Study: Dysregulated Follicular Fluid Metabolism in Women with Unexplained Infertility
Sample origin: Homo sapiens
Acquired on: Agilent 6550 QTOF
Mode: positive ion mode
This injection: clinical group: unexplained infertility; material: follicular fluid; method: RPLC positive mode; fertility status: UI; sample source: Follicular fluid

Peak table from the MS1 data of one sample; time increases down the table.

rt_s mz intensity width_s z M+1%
279 251.0662 2.5e3 16 - -
279 250.1036 2.3e3 20 - -
279 135.0469 2.0e3 51 - -
279 249.1078 2.0e3 59 - -
279 193.0993 1.9e3 47 - -
279 404.1647 1.3e3 23 - -
279 406.1506 9.9e2 51 - -
282 730.2970 2.1e4 25 1 41
282 340.1139 1.9e4 33 1 21
282 760.2916 9.7e3 28 1 39
282 232.1503 9.3e3 20 - -
282 213.1429 8.4e3 16 - -
282 285.1078 4.5e3 32 - -
282 400.1696 4.4e3 28 - -
282 274.1957 3.8e3 24 - -
282 490.1998 3.6e3 25 - -
282 368.1647 3.5e3 16 - -
282 163.1182 2.5e3 31 - -
282 128.1051 2.5e3 23 - -
282 230.1701 2.4e3 20 - -
282 220.0934 2.3e3 20 - -
282 414.1496 2.0e3 20 - -
282 255.0977 1.8e3 43 - -
282 239.1215 1.5e3 20 - -
282 297.1018 1.4e3 40 - -
282 446.1745 1.3e3 23 - -
282 214.0832 1.2e3 39 - -
287 374.1541 1.6e4 24 1 23
287 338.1459 8.4e3 28 1 21
287 788.3223 6.1e3 24 1 48
287 278.1341 5.8e3 20 - -
287 765.2469 5.8e3 24 1 41
287 401.1548 5.2e3 28 1 29
287 538.2344 4.3e3 28 1 37
287 419.1642 3.4e3 24 - -
287 404.2574 3.2e3 24 - -
287 265.1035 2.6e3 44 - -
287 295.1480 2.3e3 24 - -
287 175.0920 2.2e3 20 - -
287 205.0830 2.2e3 35 - -
287 233.1505 2.1e3 63 - -
287 478.1812 2.0e3 36 - -
287 212.1609 1.6e3 32 - -
287 420.1730 1.6e3 67 - -
287 292.1148 1.2e3 24 - -
287 343.1309 1.0e3 39 - -
291 310.1028 1.9e4 35 - -
291 446.2319 1.1e4 17 1 26
291 189.0986 6.0e3 17 - -
291 392.1195 5.3e3 16 - -
291 474.2045 5.2e3 17 - -
291 288.1752 4.0e3 24 - -
291 225.1450 3.0e3 76 - -
291 714.3009 2.8e3 17 - -
291 325.1370 2.4e3 24 - -
291 190.0595 2.1e3 20 - -
291 402.1836 2.0e3 40 - -
291 217.1319 1.8e3 24 - -
291 435.1595 1.7e3 27 - -
291 175.0719 1.7e3 36 - -
291 191.1395 1.5e3 59 - -
291 360.2318 1.3e3 32 - -
295 269.1125 1.8e4 24 1 18
295 358.2013 1.6e4 12 - -
295 363.1570 1.5e4 19 - -
295 568.2455 1.1e4 31 - -
295 583.2715 1.1e4 55 - -
295 346.1718 7.4e3 19 - -
295 271.1284 5.2e3 27 - -
295 184.1663 4.6e3 16 - -
295 292.1402 4.2e3 50 2 35
295 516.1787 4.0e3 19 - -
295 280.1511 3.5e3 16 - -
295 578.1941 3.4e3 28 1 56
295 436.2049 3.3e3 31 - -
295 664.3281 3.2e3 27 1 50
295 145.0631 2.5e3 55 - -
295 298.2173 2.4e3 15 - -
295 345.2001 2.0e3 28 - -
295 181.0823 1.7e3 24 - -
295 316.1132 1.7e3 24 - -
295 334.2164 1.4e3 46 - -
295 181.0611 1.4e3 17 - -
299 312.1545 8.3e3 40 - -
299 334.1597 5.2e3 23 - -
299 486.1690 3.7e3 27 - -
299 348.2314 3.2e3 31 - -
299 313.1567 3.1e3 24 - -
299 642.2461 3.0e3 27 - -
299 603.1967 2.6e3 27 - -
299 365.2250 2.5e3 52 - -
299 322.1954 2.5e3 24 - -
299 619.2482 2.1e3 35 - -
299 414.1854 1.8e3 15 - -
299 191.0850 1.7e3 24 - -
299 320.2001 1.6e3 19 - -
299 332.1427 1.6e3 52 - -
299 209.0914 1.6e3 21 - -
299 585.2759 1.3e3 16 - -
303 384.2169 2.3e4 19 1 22
303 412.2478 1.9e4 15 - -
303 143.1151 1.7e4 11 - -
303 102.1259 1.6e4 23 - -
303 223.1292 1.3e4 51 - -
303 259.1469 1.1e4 15 - -
303 174.1456 1.1e4 19 1 14
303 159.0772 7.4e3 31 - -
303 273.1256 7.1e3 27 - -
303 286.1031 6.7e3 27 - -
303 165.0874 5.7e3 63 - -
303 257.0529 5.7e3 23 - -
303 598.2416 3.6e3 31 - -
303 565.1467 3.4e3 36 - -
303 696.2755 2.6e3 15 - -
303 362.1540 2.0e3 58 - -
303 318.1376 1.9e3 23 - -
303 487.0844 1.4e3 47 - -
303 147.0414 1.4e3 23 - -
303 189.1232 1.2e3 31 - -
306 133.0837 2.3e4 15 - -
306 259.1087 2.2e4 19 - -
306 302.1680 1.4e4 15 - -
306 236.1371 1.3e4 20 - -
306 161.0614 8.0e3 23 - -
306 149.0204 6.7e3 32 - -
306 246.1654 5.7e3 23 - -
306 245.0745 5.3e3 27 - -
306 163.0721 3.6e3 66 - -
306 626.2720 3.4e3 31 - -
306 774.2891 2.8e3 19 - -
306 182.1146 2.1e3 23 - -
306 336.1361 2.0e3 15 - -
306 152.1047 1.9e3 27 - -
306 465.1928 1.7e3 27 - -
306 644.2725 1.7e3 19 - -
306 359.2125 1.6e3 15 - -
306 297.1626 1.4e3 19 - -
306 612.2583 1.3e3 31 - -
306 366.7153 1.3e3 44 - -
310 303.0576 2.5e4 12 - -
310 320.0839 2.1e4 12 - -
310 217.1662 2.0e4 19 - -
310 318.0859 2.0e4 12 - -
310 746.2915 1.0e4 23 1 41
310 346.1175 8.4e3 23 - -
310 267.1754 7.0e3 15 - -
310 268.1499 6.6e3 63 1 30
310 169.1298 5.0e3 27 - -
310 287.1034 3.6e3 31 - -
310 552.2497 3.2e3 23 - -
310 151.1449 3.1e3 32 - -
310 360.2195 3.0e3 15 - -
310 296.1229 2.9e3 27 - -
310 611.2584 1.9e3 48 - -
310 210.1429 1.9e3 16 - -
310 144.1355 1.9e3 40 - -
310 295.1120 1.8e3 48 - -
310 135.0508 1.7e3 59 - -
310 115.0728 1.6e3 26 - -
314 441.3252 2.6e4 21 1 26
314 584.2412 1.8e4 24 1 36
314 361.1951 1.7e4 24 - -
314 370.1588 9.8e3 23 1 31
314 195.1338 7.5e3 44 - -
314 258.1655 6.6e3 24 - -
314 302.1329 4.7e3 16 - -
314 400.0710 4.6e3 24 - -
314 320.1447 4.0e3 12 - -
314 277.1381 3.0e3 31 - -
314 804.2965 2.2e3 19 - -
314 393.2172 2.1e3 16 - -
314 206.0776 2.0e3 16 - -
314 291.1289 2.0e3 42 - -
314 149.1295 2.0e3 49 - -
314 414.2430 1.6e3 31 - -
314 672.2552 1.4e3 40 - -
318 384.0763 2.2e4 23 1 21
318 255.1551 1.3e4 21 1 19
318 418.1792 1.2e4 23 1 31
318 200.0340 9.6e3 23 - -
318 300.1184 6.9e3 21 1 31
318 332.1803 5.1e3 26 - -
318 580.2318 4.9e3 23 - -
318 128.1046 3.5e3 33 - -
318 237.1440 3.5e3 137 - -
318 287.1416 3.3e3 33 - -
318 233.1132 3.0e3 26 - -
318 284.1236 2.8e3 93 - -
318 219.0973 2.4e3 40 - -
318 392.2578 2.3e3 32 - -
318 197.1141 2.1e3 28 - -
318 581.2434 2.0e3 17 - -
318 325.1945 2.0e3 20 - -
318 249.1430 1.7e3 30 - -
318 812.0965 1.7e3 23 - -
318 161.1293 1.6e3 36 - -
322 776.0750 2.3e4 26 - -
322 402.2275 2.1e4 13 - -
322 774.0773 1.8e4 22 1 40
322 299.1459 1.5e4 20 2 31
